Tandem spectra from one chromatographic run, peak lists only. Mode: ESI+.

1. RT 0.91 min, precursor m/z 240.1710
179.1544,100
223.1443,91
240.1730,77
82.0658,69
84.0815,52
180.1135,44
196.1811,27
148.0371,26
110.0969,22
125.1076,16
176.0690,12
122.0580,12
194.1171,11
222.1472,10
194.0807,10
195.1233,9
112.1123,9
108.0812,9
137.0597,8
222.1105,8
222.0758,8
196.1333,6

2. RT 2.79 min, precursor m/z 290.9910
211.0343,100
290.9911,86
191.1064,4
274.1472,3
273.1237,2
245.0480,2
163.1121,2
227.0374,2

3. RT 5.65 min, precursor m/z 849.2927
849.2942,100
469.1472,62
175.0367,37
831.2836,21
205.0473,9
653.2200,7
801.2735,7
451.1361,6
635.2081,6
456.1390,4
256.0710,4
167.0701,3
401.1205,3
453.1516,3
230.0546,3
421.1289,3
437.1191,2
483.1629,2
439.1380,2
225.0514,2
652.2134,2
241.0467,2

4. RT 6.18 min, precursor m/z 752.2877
381.1335,100
137.0599,78
121.0288,50
519.1656,47
167.0705,44
349.1072,41
321.1119,25
369.1334,22
319.0964,20
181.0498,20
248.0830,18
308.1035,18
138.0632,16
234.0874,16
177.0549,15
306.0884,14
337.1070,14
307.0960,14
315.1225,13
195.0652,13
168.0738,12
278.0927,12

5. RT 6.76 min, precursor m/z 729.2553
121.0287,100
167.0705,54
207.0653,33
367.1173,30
181.0497,28
191.0705,27
175.0365,22
573.2126,21
399.1445,20
381.1323,20
245.0804,20
205.0858,19
217.0856,16
179.0707,14
307.0973,13
107.0498,12
349.1076,11
187.0757,9
339.1223,9
337.1067,9
369.1338,9
335.0902,8

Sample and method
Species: Mus musculus
MS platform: Q Exactive
Preparation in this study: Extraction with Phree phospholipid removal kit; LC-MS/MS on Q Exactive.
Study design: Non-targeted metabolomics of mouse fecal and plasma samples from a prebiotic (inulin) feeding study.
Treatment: inulin prebiotic
Extract: Phree phospholipid removal kit
Title: Plasma and Fecal Samples
Accession: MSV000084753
